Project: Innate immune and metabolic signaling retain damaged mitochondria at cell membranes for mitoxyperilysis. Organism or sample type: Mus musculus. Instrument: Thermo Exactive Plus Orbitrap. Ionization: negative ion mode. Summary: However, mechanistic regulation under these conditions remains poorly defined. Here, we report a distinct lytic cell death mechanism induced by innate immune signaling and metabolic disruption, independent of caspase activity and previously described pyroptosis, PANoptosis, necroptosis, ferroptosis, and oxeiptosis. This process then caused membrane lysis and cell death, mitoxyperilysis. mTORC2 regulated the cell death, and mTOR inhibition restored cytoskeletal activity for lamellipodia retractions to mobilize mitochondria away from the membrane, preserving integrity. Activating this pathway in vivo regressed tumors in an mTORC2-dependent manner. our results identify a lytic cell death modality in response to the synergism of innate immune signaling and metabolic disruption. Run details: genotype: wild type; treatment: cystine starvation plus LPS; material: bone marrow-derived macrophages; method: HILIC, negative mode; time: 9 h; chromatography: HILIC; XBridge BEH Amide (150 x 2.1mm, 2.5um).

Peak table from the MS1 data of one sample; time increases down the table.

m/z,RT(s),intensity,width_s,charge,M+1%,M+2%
141.092,615,3.5e4,46,-,-,-
687.544,618,8.4e5,12,1,49,8
795.499,618,6.2e5,17,1,41,61
735.524,618,3.5e5,12,1,44,-
238.031,618,2.2e5,71,1,13,31
202.054,618,2.0e5,71,-,-,-
231.081,618,1.9e5,20,-,-,-
323.107,618,1.1e5,29,-,-,-
151.061,618,1.1e5,34,-,-,-
759.569,618,1.0e5,10,1,47,-
175.098,618,6.9e4,17,-,-,-
348.156,618,6.9e4,17,-,-,-
265.075,618,6.3e4,115,-,-,-
155.002,618,5.8e4,151,-,-,-
274.007,618,4.5e4,90,-,-,-
113.061,618,3.8e4,125,-,-,-
297.243,618,3.2e4,71,-,-,-
73.029,620,8.5e5,205,-,-,-
723.524,620,5.3e5,12,1,44,27
202.108,620,2.8e5,20,-,-,-
747.568,620,1.7e5,10,1,33,-
206.082,620,1.1e5,20,-,-,-
281.248,620,9.6e4,46,-,-,-
199.097,620,6.8e4,68,-,-,-
351.156,620,5.1e4,7,-,-,-
685.529,620,4.7e4,10,-,-,-
857.451,620,3.3e4,12,-,-,-
448.307,623,4.4e5,12,1,25,-
733.553,623,1.9e5,10,1,43,-
101.061,623,1.7e5,144,-,-,-
169.992,623,1.6e5,17,-,-,-
424.104,623,7.1e4,15,-,-,-
767.468,623,6.8e4,10,-,-,-
484.283,623,5.6e4,12,-,-,-
781.483,623,3.1e4,10,-,-,-
374.175,625,2.3e5,15,-,-,-
410.152,625,1.8e5,17,1,19,31
236.093,625,1.4e5,15,-,-,-
297.068,625,5.5e4,15,-,-,-
769.465,625,5.0e4,10,-,-,-
255.233,628,4.4e5,125,1,15,-
251.092,628,2.6e5,10,-,-,-
470.281,628,1.1e5,10,-,-,-
172.098,628,8.0e4,17,-,-,-
659.514,628,6.0e4,20,1,48,-
372.214,628,4.7e4,15,-,-,-
452.278,628,4.7e4,10,-,-,-
249.088,628,4.0e4,12,-,-,-
169.063,628,4.0e4,29,-,-,-
328.756,628,3.9e4,15,-,-,-
520.377,628,3.4e4,10,-,-,-
324.200,628,3.4e4,22,-,-,-
190.051,628,3.1e4,34,-,-,-
263.044,630,9.0e5,37,1,8,30
406.198,630,1.9e5,17,1,20,-
630.389,630,1.1e5,10,-,-,-
227.067,630,5.6e4,39,-,-,-
326.759,630,4.5e4,20,-,-,-
216.124,630,3.9e4,76,-,-,-
287.161,630,3.3e4,12,-,-,-
253.217,630,3.2e4,17,-,-,-
268.801,632,2.4e5,24,-,-,-
449.204,632,2.0e5,15,1,23,-
542.337,632,1.0e5,10,-,-,-
442.175,632,9.3e4,17,-,-,-
485.180,632,5.6e4,12,-,-,-
272.795,632,5.4e4,24,-,-,-
492.346,635,1.8e5,17,-,-,-
270.798,635,1.7e5,22,-,-,-
266.804,635,1.3e5,22,-,-,-
440.183,635,7.5e4,10,-,-,-
219.087,635,5.3e4,12,-,-,-
847.651,637,1.8e5,15,1,46,30
832.516,637,9.5e4,20,-,-,-
219.050,637,3.4e4,15,-,-,-
198.954,637,3.1e4,10,-,-,-
869.559,640,3.9e5,12,1,48,-
837.553,640,2.9e5,29,1,39,23
578.302,640,2.2e5,20,-,-,-
808.517,640,1.9e5,27,1,48,-
895.575,640,1.4e5,12,-,-,-
782.501,640,1.3e5,25,1,44,-
806.501,640,1.1e5,15,-,-,-
819.618,640,8.4e4,20,1,62,-
300.067,640,8.3e4,119,-,-,-
227.202,640,7.4e4,83,-,-,-
298.070,640,7.4e4,39,-,-,-
897.592,640,7.1e4,17,1,52,-
124.991,640,6.6e4,105,-,-,-
821.634,640,5.5e4,57,1,56,-
449.249,640,5.3e4,25,-,-,-
229.029,640,5.2e4,29,-,-,-
242.103,640,5.2e4,64,-,-,-
205.160,640,4.3e4,115,-,-,-
820.516,640,4.2e4,17,-,-,-
227.013,640,3.9e4,12,-,-,-
301.051,640,3.9e4,212,-,-,-
170.073,640,3.2e4,49,-,-,-
243.124,640,3.1e4,81,-,-,-
321.091,640,3.0e4,10,-,-,-
249.063,642,7.1e5,29,1,10,-
514.306,642,4.9e5,10,-,-,-
416.128,642,3.0e5,17,1,23,-
293.114,642,2.3e5,15,1,14,-
871.575,642,2.0e5,15,1,45,19
522.272,642,1.4e5,10,-,-,-
766.575,642,1.2e5,17,-,-,-
867.543,642,1.1e5,10,1,60,-
74.024,642,1.1e5,24,-,-,-
203.050,642,9.2e4,22,-,-,-
252.087,642,7.2e4,10,-,-,-
463.265,642,7.1e4,12,2,50,-
580.299,642,6.4e4,12,-,-,-
329.190,642,6.3e4,37,-,-,-
897.554,642,4.6e4,10,-,-,-
365.118,642,4.3e4,20,-,-,-
245.139,642,4.0e4,15,-,-,-
135.031,642,4.0e4,34,-,-,-
199.134,642,3.8e4,122,-,-,-
276.004,642,3.7e4,61,-,-,-
789.615,642,3.5e4,10,-,-,-
215.104,642,3.2e4,10,-,-,-
61.018,645,8.4e5,185,-,-,-
157.123,645,2.7e5,215,1,12,-
881.522,645,2.3e5,12,1,47,-
520.257,645,1.7e5,10,-,-,-
843.544,645,1.6e5,12,1,42,27
228.043,645,8.0e4,10,-,-,-
751.556,645,6.9e4,12,-,-,-
171.066,645,6.0e4,168,-,-,-
452.105,645,6.0e4,15,-,-,-
93.034,645,4.5e4,134,-,-,-
285.126,645,4.0e4,54,-,-,-
462.257,645,3.6e4,15,-,-,-
899.569,645,3.6e4,10,-,-,-
148.040,645,3.4e4,70,-,-,-
158.082,647,6.0e5,20,1,7,-
134.866,647,4.2e5,24,-,-,-
687.544,647,3.2e5,12,1,39,-
871.539,647,3.1e5,12,1,53,-
450.299,647,2.8e5,10,-,-,-
795.499,647,2.7e5,12,1,39,57
524.278,647,1.2e5,12,-,-,-
735.523,647,1.1e5,10,-,-,-
599.320,647,1.0e5,25,-,-,-
526.293,647,7.6e4,15,-,-,-
144.067,647,4.1e4,49,-,-,-
500.278,650,2.6e5,7,1,16,-
723.523,650,2.3e5,10,1,33,22
873.555,650,2.1e5,15,1,48,-
597.305,650,1.7e5,15,1,27,-
855.507,650,1.5e5,10,1,45,-
572.349,650,1.4e5,7,-,-,-
460.283,650,1.3e5,10,-,-,-
143.108,650,1.3e5,153,-,-,-
314.172,650,9.1e4,10,-,-,-
602.302,650,8.6e4,10,-,-,-
169.087,650,8.4e4,137,-,-,-
772.517,650,7.9e4,32,1,43,-
157.087,650,7.8e4,161,-,-,-
307.076,650,5.8e4,136,-,-,-
604.318,650,4.6e4,17,-,-,-
142.020,650,4.6e4,90,-,-,-
401.246,650,3.9e4,10,-,-,-
303.233,650,3.8e4,12,-,-,-
746.536,650,3.3e4,27,-,-,-
756.486,650,3.1e4,15,-,-,-
732.484,652,9.2e5,25,1,41,-
758.501,652,6.0e5,25,1,40,-
616.293,652,5.7e5,15,-,-,-
812.548,652,5.7e5,42,1,51,22
508.340,652,3.6e5,15,-,-,-
774.533,652,3.6e5,37,1,56,10
618.290,652,3.5e5,10,1,48,8
709.508,652,3.3e5,10,1,37,-
341.197,652,3.3e5,183,-,-,-
494.241,652,3.0e5,10,-,-,-
784.517,652,2.7e5,29,1,46,-
164.035,652,2.2e5,25,-,-,-
847.575,652,1.9e5,15,1,46,16
746.500,652,1.7e5,25,1,38,-
291.102,652,1.5e5,15,-,-,-
496.239,652,1.1e5,10,-,-,-
275.107,652,8.1e4,25,-,-,-
375.231,652,8.0e4,10,-,-,-
818.475,652,7.1e4,15,-,-,-
301.121,652,5.7e4,42,-,-,-
109.041,652,3.7e4,61,-,-,-
199.007,652,3.3e4,54,-,-,-
175.001,652,3.3e4,29,-,-,-
176.072,652,3.2e4,27,-,-,-
580.362,654,2.8e5,10,1,30,-
75.008,654,2.4e5,17,-,-,-
334.133,654,1.9e5,12,-,-,-
614.278,654,1.6e5,15,-,-,-
847.539,654,1.3e5,12,1,55,-
356.090,654,1.3e5,34,1,18,30
571.289,654,1.1e5,15,-,-,-
101.024,654,1.1e5,170,-,-,-
506.324,654,9.7e4,15,-,-,-
